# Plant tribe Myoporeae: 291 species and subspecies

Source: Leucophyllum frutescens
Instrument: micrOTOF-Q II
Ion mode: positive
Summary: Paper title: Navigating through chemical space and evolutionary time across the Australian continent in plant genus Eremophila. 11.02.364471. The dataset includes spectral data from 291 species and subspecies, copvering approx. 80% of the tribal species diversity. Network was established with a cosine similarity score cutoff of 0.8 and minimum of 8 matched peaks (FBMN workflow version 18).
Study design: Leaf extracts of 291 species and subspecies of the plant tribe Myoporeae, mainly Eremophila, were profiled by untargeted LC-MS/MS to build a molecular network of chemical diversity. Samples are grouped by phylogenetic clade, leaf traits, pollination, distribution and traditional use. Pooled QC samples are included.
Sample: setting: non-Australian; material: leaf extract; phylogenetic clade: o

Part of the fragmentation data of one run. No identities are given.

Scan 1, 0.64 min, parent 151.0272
66.018 = 270; 68.982 = 1000; 69.983 = 142; 70.978 = 123; 82.014 = 222; 86.992 = 257; 96.988 = 135; 110.009 = 461; 111.011 = 85; 128.019 = 185

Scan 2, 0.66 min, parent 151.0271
66.019 = 281; 68.982 = 1000; 69.982 = 158; 70.979 = 111; 82.013 = 194; 86.992 = 313; 96.988 = 121; 110.009 = 482; 111.010 = 82; 128.018 = 286

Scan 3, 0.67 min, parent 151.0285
66.018 = 256; 68.982 = 1000; 69.983 = 126; 70.979 = 85; 82.013 = 157; 86.992 = 252; 96.989 = 96; 110.009 = 428; 111.009 = 56; 128.020 = 180

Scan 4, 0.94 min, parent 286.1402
77.040 = 62; 91.051 = 59; 93.068 = 84; 121.065 = 1000; 122.067 = 92; 152.053 = 84; 165.103 = 45; 166.085 = 507; 167.086 = 87; 209.086 = 47

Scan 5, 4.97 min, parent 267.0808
69.033 = 120; 77.039 = 107; 81.034 = 55; 105.033 = 1000; 106.038 = 83; 121.063 = 135; 148.108 = 86

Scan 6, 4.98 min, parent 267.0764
69.035 = 73; 77.039 = 133; 97.028 = 61; 105.033 = 1000; 121.064 = 106; 178.076 = 54; 187.058 = 56

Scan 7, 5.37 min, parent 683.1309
235.200 = 22; 331.080 = 1000; 332.084 = 176; 333.102 = 25; 507.102 = 78; 508.110 = 27

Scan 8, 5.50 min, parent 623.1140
115.036 = 56; 163.088 = 50; 271.060 = 1000; 272.058 = 218; 447.080 = 97

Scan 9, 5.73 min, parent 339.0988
117.034 = 45; 145.030 = 360; 161.058 = 55; 162.025 = 48; 177.054 = 1000; 178.056 = 184; 322.996 = 51

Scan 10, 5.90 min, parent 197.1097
79.054 = 141; 81.067 = 192; 91.053 = 576; 93.072 = 263; 105.069 = 676; 107.085 = 532; 133.101 = 1000; 135.115 = 167; 161.095 = 238; 179.104 = 277

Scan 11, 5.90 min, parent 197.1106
79.054 = 212; 91.055 = 606; 93.071 = 339; 105.069 = 686; 107.086 = 1000; 119.085 = 254; 133.101 = 910; 135.116 = 236; 161.094 = 271; 179.106 = 344

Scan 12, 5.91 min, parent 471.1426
71.049 = 227; 85.028 = 391; 127.039 = 35; 129.056 = 143; 147.063 = 123; 148.067 = 50; 163.039 = 1000; 164.045 = 95; 325.092 = 102; 326.090 = 57

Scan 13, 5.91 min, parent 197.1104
67.052 = 167; 79.052 = 284; 91.054 = 456; 93.071 = 346; 105.070 = 524; 107.085 = 1000; 109.101 = 183; 133.102 = 735; 161.096 = 205; 179.107 = 366

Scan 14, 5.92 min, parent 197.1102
79.054 = 159; 91.054 = 567; 93.070 = 373; 105.070 = 751; 107.085 = 943; 108.083 = 115; 133.100 = 1000; 135.116 = 268; 161.096 = 281; 179.105 = 346

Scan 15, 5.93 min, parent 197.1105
79.053 = 156; 91.055 = 375; 93.068 = 286; 95.046 = 212; 105.069 = 643; 107.085 = 609; 109.102 = 169; 119.085 = 154; 133.100 = 1000; 161.094 = 190

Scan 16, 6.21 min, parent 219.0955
129.070 = 433; 131.084 = 391; 141.071 = 453; 157.066 = 323; 158.072 = 359; 159.081 = 304; 174.066 = 1000; 186.067 = 240; 189.092 = 292; 201.086 = 178

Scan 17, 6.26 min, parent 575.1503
120.123 = 30; 150.083 = 30; 177.055 = 1000; 178.057 = 108; 195.064 = 87; 201.074 = 29; 321.094 = 66; 322.123 = 39; 339.112 = 216; 340.116 = 43

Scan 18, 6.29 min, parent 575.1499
145.055 = 24; 177.055 = 1000; 178.054 = 105; 195.066 = 33; 201.026 = 43; 292.085 = 26; 339.104 = 177; 340.107 = 38

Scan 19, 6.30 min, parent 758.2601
71.049 = 180; 85.028 = 136; 129.055 = 165; 163.037 = 413; 288.122 = 797; 289.122 = 137; 325.088 = 271; 612.202 = 787; 613.201 = 214; 758.263 = 1000

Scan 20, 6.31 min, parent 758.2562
85.028 = 86; 129.054 = 143; 147.068 = 109; 163.039 = 401; 270.118 = 94; 288.121 = 647; 325.089 = 308; 612.203 = 620; 613.206 = 155; 758.262 = 1000

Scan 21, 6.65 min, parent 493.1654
145.029 = 24; 177.054 = 1000; 178.057 = 166; 179.064 = 21; 195.072 = 36; 321.099 = 23; 339.106 = 193; 340.107 = 57; 340.153 = 20

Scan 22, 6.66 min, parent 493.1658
97.027 = 21; 145.031 = 23; 177.054 = 1000; 178.059 = 111; 179.064 = 23; 195.062 = 23; 321.095 = 25; 339.106 = 320; 340.111 = 35

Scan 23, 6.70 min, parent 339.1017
69.034 = 24; 85.027 = 38; 89.038 = 19; 97.028 = 76; 117.035 = 43; 145.028 = 321; 146.034 = 23; 149.061 = 25; 177.054 = 1000; 178.060 = 126

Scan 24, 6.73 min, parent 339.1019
69.031 = 23; 85.028 = 17; 89.037 = 18; 97.028 = 68; 117.033 = 35; 145.029 = 294; 146.033 = 24; 149.058 = 31; 177.054 = 1000; 178.058 = 121

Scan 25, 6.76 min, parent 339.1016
85.026 = 18; 89.037 = 25; 97.028 = 48; 117.034 = 42; 145.028 = 290; 146.032 = 40; 149.059 = 30; 177.055 = 1000; 178.059 = 113; 195.064 = 19

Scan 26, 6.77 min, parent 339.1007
69.033 = 23; 85.027 = 28; 97.028 = 58; 117.034 = 23; 145.028 = 296; 146.033 = 30; 149.058 = 28; 177.054 = 1000; 178.056 = 139; 195.063 = 16

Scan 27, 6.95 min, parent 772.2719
85.029 = 209; 129.054 = 196; 177.054 = 524; 288.121 = 620; 289.123 = 259; 339.109 = 398; 434.182 = 167; 626.221 = 990; 627.219 = 479; 772.278 = 1000

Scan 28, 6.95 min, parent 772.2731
71.047 = 126; 85.027 = 186; 129.053 = 130; 147.068 = 146; 177.053 = 643; 288.124 = 866; 339.103 = 450; 626.220 = 1000; 627.232 = 274; 772.280 = 846

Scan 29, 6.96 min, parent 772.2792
85.029 = 134; 129.055 = 185; 177.055 = 458; 270.120 = 164; 288.121 = 952; 289.120 = 199; 339.106 = 237; 626.224 = 994; 627.226 = 499; 772.274 = 1000

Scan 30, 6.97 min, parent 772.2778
85.028 = 109; 129.052 = 185; 147.064 = 130; 177.054 = 681; 288.122 = 1000; 339.108 = 271; 434.189 = 107; 626.220 = 886; 627.220 = 294; 772.276 = 713

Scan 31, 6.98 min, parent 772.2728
129.055 = 210; 177.058 = 583; 288.123 = 873; 289.126 = 197; 339.108 = 383; 434.175 = 138; 626.220 = 956; 627.224 = 421; 628.231 = 129; 772.278 = 1000

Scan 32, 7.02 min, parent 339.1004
85.028 = 43; 89.036 = 55; 117.033 = 113; 145.027 = 430; 145.089 = 40; 177.055 = 1000; 178.057 = 186; 195.065 = 43

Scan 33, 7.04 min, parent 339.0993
69.030 = 54; 85.028 = 77; 97.032 = 67; 117.033 = 38; 145.029 = 328; 146.033 = 68; 177.055 = 1000; 178.057 = 171

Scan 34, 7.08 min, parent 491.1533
97.029 = 53; 145.026 = 73; 153.055 = 57; 177.053 = 1000; 178.057 = 159; 195.065 = 45; 339.107 = 155

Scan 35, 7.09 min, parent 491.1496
97.030 = 39; 145.027 = 42; 147.089 = 45; 153.054 = 68; 177.055 = 1000; 178.057 = 124; 195.072 = 67; 321.093 = 45; 339.108 = 233; 340.104 = 36

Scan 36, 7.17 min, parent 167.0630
77.038 = 1000; 78.046 = 63; 79.054 = 97; 81.034 = 101; 91.054 = 815; 92.059 = 51; 93.069 = 468; 95.049 = 115; 105.043 = 69; 121.066 = 64

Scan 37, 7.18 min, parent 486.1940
85.028 = 41; 93.068 = 27; 121.062 = 46; 139.075 = 33; 149.060 = 262; 150.066 = 27; 167.070 = 1000; 168.075 = 103; 177.055 = 320; 449.297 = 50

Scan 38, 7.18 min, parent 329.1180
69.033 = 83; 77.039 = 55; 85.028 = 93; 91.056 = 97; 93.070 = 395; 121.065 = 865; 149.059 = 588; 150.062 = 75; 167.069 = 1000; 168.073 = 146

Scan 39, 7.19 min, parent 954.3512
149.058 = 49; 167.071 = 674; 167.134 = 19; 168.073 = 46; 271.102 = 30; 329.122 = 1000; 330.128 = 154; 331.127 = 21; 486.198 = 297; 487.201 = 55

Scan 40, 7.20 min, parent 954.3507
149.059 = 30; 167.070 = 594; 168.075 = 71; 271.095 = 48; 329.122 = 1000; 330.125 = 161; 331.123 = 37; 486.198 = 242; 487.202 = 73; 488.194 = 19

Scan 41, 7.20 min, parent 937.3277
149.060 = 268; 167.070 = 1000; 168.075 = 141; 271.095 = 137; 272.090 = 35; 311.109 = 54; 329.123 = 922; 330.126 = 136; 491.185 = 36; 492.180 = 30

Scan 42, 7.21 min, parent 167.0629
77.039 = 1000; 78.043 = 102; 79.054 = 119; 81.034 = 172; 91.054 = 928; 93.070 = 578; 95.049 = 134; 103.053 = 105; 105.046 = 126; 121.063 = 126

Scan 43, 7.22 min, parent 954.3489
149.059 = 30; 167.071 = 549; 168.073 = 54; 271.094 = 52; 329.123 = 1000; 330.126 = 142; 331.131 = 25; 469.175 = 19; 486.197 = 222; 487.202 = 79

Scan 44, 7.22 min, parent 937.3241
149.060 = 233; 167.070 = 1000; 168.074 = 75; 271.096 = 93; 272.106 = 20; 311.111 = 49; 329.124 = 774; 330.122 = 101; 331.129 = 29; 491.170 = 77

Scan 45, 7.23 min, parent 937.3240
149.059 = 195; 167.070 = 1000; 168.074 = 111; 271.096 = 76; 272.099 = 19; 311.114 = 47; 329.123 = 678; 330.127 = 120; 491.171 = 49; 492.177 = 17

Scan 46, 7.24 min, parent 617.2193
93.072 = 27; 121.066 = 79; 149.059 = 1000; 150.063 = 117; 167.069 = 783; 168.073 = 84; 271.104 = 24; 311.110 = 81; 312.123 = 24; 329.120 = 27

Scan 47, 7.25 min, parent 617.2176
121.066 = 87; 131.050 = 19; 149.060 = 1000; 150.063 = 107; 151.062 = 26; 167.069 = 878; 168.074 = 87; 311.113 = 82; 312.120 = 30; 315.122 = 16

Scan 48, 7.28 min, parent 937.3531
149.060 = 249; 150.063 = 20; 167.070 = 1000; 168.076 = 67; 271.096 = 115; 272.101 = 20; 311.111 = 43; 329.123 = 720; 330.123 = 146; 491.180 = 68

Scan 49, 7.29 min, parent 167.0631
77.038 = 1000; 78.044 = 76; 79.053 = 100; 81.033 = 143; 91.055 = 841; 93.070 = 511; 95.049 = 85; 103.053 = 68; 105.046 = 102; 121.065 = 110

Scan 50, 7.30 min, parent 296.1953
77.036 = 54; 91.053 = 25; 93.069 = 59; 103.055 = 48; 104.062 = 22; 121.065 = 1000; 122.067 = 105; 176.143 = 557; 177.145 = 104

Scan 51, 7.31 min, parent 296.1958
77.038 = 29; 91.052 = 38; 93.069 = 53; 103.053 = 30; 121.065 = 1000; 122.068 = 107; 176.142 = 602; 177.148 = 77; 178.160 = 20; 296.199 = 181

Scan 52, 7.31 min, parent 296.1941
77.038 = 33; 91.054 = 37; 93.071 = 56; 103.054 = 81; 105.041 = 28; 121.064 = 1000; 122.068 = 73; 176.143 = 755; 177.145 = 74; 178.157 = 20

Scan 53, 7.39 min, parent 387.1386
151.077 = 1000; 152.076 = 61; 153.054 = 187; 159.043 = 104; 165.057 = 84; 167.031 = 86; 177.049 = 54; 357.145 = 117; 387.139 = 78

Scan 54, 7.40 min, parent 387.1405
151.075 = 1000; 152.081 = 81; 153.053 = 127; 159.050 = 88; 165.048 = 115; 167.033 = 92; 191.068 = 65; 219.066 = 62; 222.079 = 82; 387.137 = 49

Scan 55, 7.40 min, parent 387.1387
133.079 = 48; 151.075 = 1000; 152.080 = 133; 153.054 = 154; 157.057 = 43; 165.062 = 41; 167.033 = 112; 191.066 = 88; 219.065 = 47; 357.130 = 48

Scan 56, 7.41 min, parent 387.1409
151.074 = 1000; 152.081 = 141; 153.056 = 133; 154.066 = 45; 165.061 = 63; 167.036 = 109; 168.042 = 48; 219.062 = 53; 351.115 = 55; 357.126 = 48

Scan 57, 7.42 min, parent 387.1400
150.077 = 41; 151.074 = 1000; 152.082 = 84; 153.054 = 101; 165.065 = 64; 167.034 = 150; 191.114 = 44; 217.077 = 46; 221.087 = 69; 357.131 = 86

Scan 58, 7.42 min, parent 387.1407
151.074 = 1000; 152.080 = 123; 153.055 = 163; 159.046 = 47; 165.059 = 63; 167.033 = 142; 191.074 = 36; 219.067 = 63; 221.083 = 42; 357.153 = 92

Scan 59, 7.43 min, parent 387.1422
137.058 = 47; 151.075 = 1000; 152.079 = 104; 153.053 = 131; 165.054 = 117; 167.033 = 146; 191.076 = 66; 219.064 = 58; 357.127 = 52; 387.146 = 60

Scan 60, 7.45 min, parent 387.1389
151.075 = 1000; 152.078 = 230; 153.054 = 232; 159.045 = 65; 165.055 = 124; 167.050 = 115; 191.069 = 78; 221.076 = 61; 357.137 = 79; 358.134 = 54
